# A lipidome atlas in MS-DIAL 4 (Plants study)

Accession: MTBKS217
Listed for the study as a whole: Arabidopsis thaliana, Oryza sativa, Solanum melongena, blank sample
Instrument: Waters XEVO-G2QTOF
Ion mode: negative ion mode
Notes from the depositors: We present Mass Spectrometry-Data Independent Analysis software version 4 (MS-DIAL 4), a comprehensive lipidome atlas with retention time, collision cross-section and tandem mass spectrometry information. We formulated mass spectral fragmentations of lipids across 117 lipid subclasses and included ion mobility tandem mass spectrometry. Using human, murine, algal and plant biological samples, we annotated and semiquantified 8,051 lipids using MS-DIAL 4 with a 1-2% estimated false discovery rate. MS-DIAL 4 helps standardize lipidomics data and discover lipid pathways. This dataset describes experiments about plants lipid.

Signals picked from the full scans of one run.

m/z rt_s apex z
662.537 297 5.8e2 -
142.882 297 5.7e2 -
195.815 297 3.6e2 -
1049.514 297 2.8e2 -
1202.766 297 2.7e2 -
642.525 297 3.4e2 -
257.822 297 3.3e2 -
219.845 297 3.2e2 -
876.551 298 5.8e2 -
653.551 298 3.0e2 -
928.622 298 2.7e2 -
1166.788 298 6.6e2 -
450.349 298 6.5e2 1
766.525 298 4.8e2 -
134.032 298 3.4e2 -
1168.789 298 3.3e2 -
125.037 298 2.6e2 -
1000.531 298 2.6e2 -
691.442 299 5.8e2 -
381.375 299 5.2e2 -
465.427 299 3.7e2 -
1575.272 299 3.0e2 -
102.933 299 2.9e2 -
1015.525 299 2.5e2 -
845.645 299 6.1e2 -
187.940 299 3.9e2 -
915.559 299 3.7e2 1
320.715 299 2.8e2 -
828.569 300 3.8e2 -
858.611 300 5.6e2 -
884.639 300 5.5e2 1
902.586 300 2.6e2 -
856.654 302 7.2e2 1
898.554 302 5.0e2 -
697.486 302 4.6e2 -
879.655 302 4.3e2 -
955.612 302 4.1e2 -
981.525 302 3.2e2 1
852.635 303 5.2e2 -
853.629 303 4.7e2 -
144.923 303 3.9e2 -
1014.529 303 3.7e2 -
974.510 303 3.0e2 -
976.644 303 4.2e2 -
870.611 303 2.6e2 -
124.052 304 4.9e2 -
200.858 304 2.9e2 -
101.934 305 6.4e2 -
983.540 305 2.7e2 -
102.934 305 2.7e2 -
1012.546 305 3.1e2 -
226.896 305 2.4e2 -
796.605 305 6.6e2 -
943.657 305 3.7e2 -
982.520 305 2.7e2 -
142.880 305 2.5e2 -
137.006 305 2.4e2 -
942.642 305 5.6e2 -
159.972 305 5.4e2 -
106.040 305 3.8e2 -
698.485 305 2.6e2 -
827.627 305 2.5e2 -
828.659 306 4.4e2 -
1044.686 306 3.8e2 -
144.883 306 3.5e2 -
844.605 306 4.7e2 -
231.932 306 4.0e2 -
1004.721 306 3.6e2 -
187.939 306 3.0e2 -
1043.697 306 4.6e2 -
943.496 306 4.1e2 -
144.879 306 3.4e2 -
952.519 306 4.8e2 -
637.506 306 3.9e2 -
1112.504 306 3.6e2 -
134.895 306 3.2e2 -
829.660 306 2.7e2 -
1041.699 306 2.5e2 1
829.585 306 2.5e2 -
1068.506 307 5.4e2 -
796.591 307 4.3e2 -
900.667 307 3.3e2 -
1070.493 307 2.8e2 -
951.522 307 4.3e2 -
670.463 307 3.3e2 -
1014.507 307 3.2e2 -
942.655 307 2.9e2 -
696.471 307 6.2e2 -
892.647 307 5.5e2 -
694.454 307 4.5e2 -
986.528 307 4.0e2 -
940.568 307 3.8e2 -
187.945 307 3.7e2 -
989.511 307 3.2e2 -
627.471 307 4.3e2 -
1012.529 307 3.8e2 -
944.525 307 2.9e2 -
999.534 308 6.4e2 1
257.820 308 4.2e2 -
637.515 308 3.8e2 -
116.930 308 3.3e2 -
130.040 308 3.1e2 -
1021.488 308 5.6e2 -
945.516 308 3.8e2 -
1111.488 308 3.1e2 1
231.930 308 3.1e2 -
959.494 308 6.1e2 -
1051.729 308 5.0e2 -
1085.498 308 4.4e2 -
255.822 308 3.8e2 -
110.043 308 3.0e2 -
199.804 308 2.7e2 -
973.538 309 4.7e2 -
1038.533 309 4.5e2 -
691.431 309 4.5e2 -
988.514 309 5.5e2 -
814.559 309 3.1e2 -
860.617 309 2.6e2 -
960.501 309 4.5e2 -
840.581 309 3.8e2 -
136.052 309 3.4e2 -
951.509 309 6.5e2 -
770.561 309 6.4e2 -
958.626 309 5.8e2 1
1013.541 309 3.7e2 -
1086.485 309 2.7e2 -
127.051 309 2.6e2 -
865.621 310 4.8e2 -
697.475 310 4.2e2 -
110.038 310 2.8e2 -
1084.503 310 7.1e2 -
986.510 310 6.8e2 1
771.578 310 4.1e2 -
670.453 310 3.7e2 -
694.463 310 3.6e2 -
148.051 310 3.3e2 -
1011.553 310 4.7e2 -
646.558 310 4.6e2 -
160.975 310 4.1e2 -
1021.489 310 3.4e2 -
156.979 310 3.1e2 -
1000.520 310 2.4e2 -
844.638 310 6.9e2 -
144.924 310 4.7e2 -
858.624 310 3.4e2 -
124.053 310 3.4e2 -
137.037 310 3.2e2 -
984.530 310 2.6e2 -
231.933 311 4.2e2 -
836.624 311 3.4e2 -
855.604 311 2.9e2 -
123.057 311 4.0e2 -
845.654 311 3.3e2 -
657.596 311 2.6e2 -
187.941 311 2.6e2 -
883.539 311 7.0e2 -
691.446 311 3.1e2 -
136.049 311 2.9e2 -
830.597 311 6.8e2 -
1085.504 311 4.8e2 -
609.559 312 6.5e2 1
124.050 313 4.9e2 -
968.541 313 4.4e2 -
106.039 313 4.4e2 -
195.810 314 4.9e2 -
1009.535 314 3.5e2 -
1072.385 314 2.9e2 1
1087.456 314 2.8e2 -
1069.402 314 2.7e2 -
134.895 315 5.4e2 -
1049.506 315 4.9e2 -
1098.485 315 4.7e2 -
992.503 315 4.4e2 -
1039.471 316 7.0e2 -
136.892 316 4.1e2 -
1097.463 316 3.7e2 -
257.821 317 5.6e2 -
1003.554 317 5.5e2 -
1075.593 317 5.2e2 -
1018.569 317 3.9e2 -
322.716 317 3.1e2 -
1032.545 317 3.0e2 -
957.531 319 6.4e2 -
980.568 319 4.9e2 -
1060.577 319 4.2e2 -
1021.524 319 3.8e2 -
1000.568 319 3.6e2 -
1047.574 319 3.5e2 -
137.008 319 3.1e2 -
996.556 319 2.9e2 -
1085.452 319 2.8e2 -
961.540 319 2.6e2 -
1004.572 321 5.5e2 -
1022.544 322 5.6e2 1
926.702 322 5.5e2 -
984.531 322 4.6e2 1
843.601 323 6.7e2 -
1045.700 323 4.7e2 -
854.599 323 3.6e2 -
106.042 323 3.0e2 -
1012.568 323 2.6e2 -
672.473 324 4.6e2 -
999.556 325 7.0e2 -
144.923 325 5.2e2 -
142.881 325 4.0e2 -
148.053 325 4.0e2 -
136.052 325 3.4e2 -
200.856 325 2.9e2 -
841.582 325 2.6e2 -
799.586 325 5.7e2 -
872.637 325 4.4e2 -
231.934 325 3.2e2 -
768.599 325 3.1e2 -
159.977 325 6.2e2 -
702.616 325 4.3e2 -
844.609 325 3.5e2 -
257.819 325 2.6e2 -
673.487 325 2.5e2 -
197.808 325 4.9e2 -
654.610 325 4.1e2 -
930.516 325 3.6e2 -
692.579 326 7.1e2 1
840.574 326 2.6e2 -
1054.497 326 2.5e2 -
697.481 326 5.8e2 -
958.530 326 2.5e2 -
752.577 326 3.9e2 -
951.520 327 3.2e2 -
255.820 327 4.8e2 -
159.973 327 3.6e2 -
123.056 327 3.5e2 -
127.053 327 2.7e2 -
795.602 327 5.1e2 -
134.036 327 5.0e2 -
939.668 327 4.5e2 -
974.729 327 3.6e2 -
1011.554 327 3.2e2 -
927.481 327 3.1e2 -
144.877 327 3.0e2 -
322.715 327 2.6e2 -
826.574 327 2.5e2 -
925.587 328 2.8e2 -
825.661 329 3.4e2 -
928.620 329 2.8e2 -
320.721 329 2.4e2 -
842.601 330 6.4e2 -
975.715 330 6.0e2 -
884.684 330 4.4e2 -
968.596 330 3.3e2 -
121.030 330 2.6e2 -
857.624 330 5.7e2 -
672.465 330 5.0e2 -
159.980 330 4.6e2 -
914.686 330 3.3e2 -
925.613 330 3.0e2 -
493.466 330 2.8e2 -
187.941 330 2.6e2 -
882.650 331 4.6e2 -
881.670 331 3.2e2 -
226.900 331 2.5e2 -
1000.735 332 6.2e2 1
804.600 332 5.0e2 -
886.666 332 4.7e2 -
195.814 332 2.6e2 -
935.529 332 2.5e2 -
1077.735 332 6.3e2 -
995.588 332 4.0e2 -
896.555 332 3.8e2 -
883.630 332 3.6e2 -
485.285 333 4.5e2 -
1011.570 333 3.4e2 -
789.646 333 2.8e2 -
865.627 333 2.8e2 -
1078.759 333 3.7e2 -
919.680 333 6.7e2 1
929.715 333 4.6e2 -
137.010 333 3.8e2 -
673.473 333 3.3e2 -
150.064 334 3.1e2 -
255.824 334 3.1e2 -
918.691 334 3.3e2 -
1012.569 335 3.7e2 -
975.572 336 4.9e2 -
136.050 336 4.7e2 -
1059.735 336 3.4e2 -
219.844 336 2.8e2 -
979.557 336 2.5e2 -
957.545 336 4.8e2 -
988.565 336 3.6e2 -
1059.715 336 3.4e2 1
996.556 336 2.8e2 -
952.550 337 5.7e2 -
930.495 337 4.7e2 -
670.456 337 4.3e2 -
187.944 337 4.3e2 -
809.614 337 3.2e2 -
255.819 337 4.8e2 -
121.042 338 2.9e2 -
195.811 338 4.2e2 -
221.845 338 3.2e2 -
872.629 339 5.6e2 -
830.627 339 3.8e2 -
125.036 339 3.6e2 -
257.821 339 3.3e2 -
231.931 339 2.9e2 -
152.042 339 2.6e2 -
320.718 339 2.5e2 -
704.601 340 6.4e2 1
868.611 340 5.8e2 -
123.055 340 3.4e2 -
144.922 340 5.0e2 -
197.810 340 4.5e2 -
144.880 340 3.8e2 -
844.621 340 3.2e2 -
723.646 340 3.1e2 -
886.656 340 2.4e2 -
828.605 340 7.0e2 -
857.618 340 4.6e2 -
696.471 341 5.8e2 -
106.039 341 5.2e2 -
706.593 341 2.5e2 -
697.485 341 5.7e2 -
1047.719 341 2.5e2 -
869.626 341 6.1e2 -
723.635 341 2.6e2 -
638.598 342 2.6e2 -
123.058 342 4.4e2 -
136.054 342 3.5e2 -
793.429 342 2.5e2 -
159.980 342 5.9e2 -
995.622 342 3.9e2 -
125.037 342 2.4e2 -
102.933 342 3.7e2 -
199.806 342 3.2e2 -
144.882 343 3.9e2 -
571.498 343 6.5e2 1
728.624 343 4.6e2 -
912.669 343 4.1e2 -
834.599 343 2.5e2 -
197.811 343 5.2e2 -
670.456 344 5.6e2 -
110.036 344 3.6e2 -
835.613 344 2.5e2 -
694.453 344 5.4e2 -
860.625 344 2.9e2 -
693.454 344 7.2e2 -
1056.724 344 6.0e2 -
673.473 344 4.5e2 -
714.625 344 4.3e2 -
195.813 344 4.1e2 -
977.740 345 6.9e2 -
778.598 345 5.2e2 1
794.610 345 3.2e2 -
144.924 345 5.0e2 -
124.052 345 5.1e2 -
798.610 345 6.1e2 -
127.049 345 4.6e2 -
826.628 345 4.5e2 -
728.653 345 2.5e2 -
1056.741 346 4.4e2 -
978.730 346 4.3e2 -
672.470 346 4.0e2 -
137.008 346 3.7e2 -
879.655 346 3.4e2 -
136.053 346 3.0e2 -
885.663 346 4.5e2 -
694.460 346 4.0e2 -
1079.749 346 3.9e2 -
113.036 346 2.5e2 -
485.291 346 2.4e2 -
696.470 346 6.8e2 1
913.679 346 2.8e2 -
910.594 347 4.0e2 -
856.599 347 4.0e2 -
116.926 347 2.5e2 -
814.640 347 3.3e2 -
322.711 348 3.3e2 -
970.686 348 3.0e2 -
1051.754 348 2.6e2 -
584.265 348 5.7e2 -
1039.743 348 5.1e2 -
1051.730 348 4.1e2 -
106.039 348 3.7e2 -
885.641 348 3.5e2 -
491.417 348 3.5e2 -
955.716 348 3.4e2 -
856.613 349 5.8e2 -
586.258 349 5.0e2 -
975.716 349 3.7e2 -
1295.134 350 5.4e2 1
459.394 350 4.9e2 -
110.042 350 4.1e2 -
127.050 350 3.2e2 -
880.589 350 2.5e2 -
1126.714 350 2.9e2 -
426.436 350 2.6e2 -
134.037 351 5.6e2 -
159.979 351 5.1e2 -
885.649 351 4.0e2 -
985.701 351 3.6e2 -
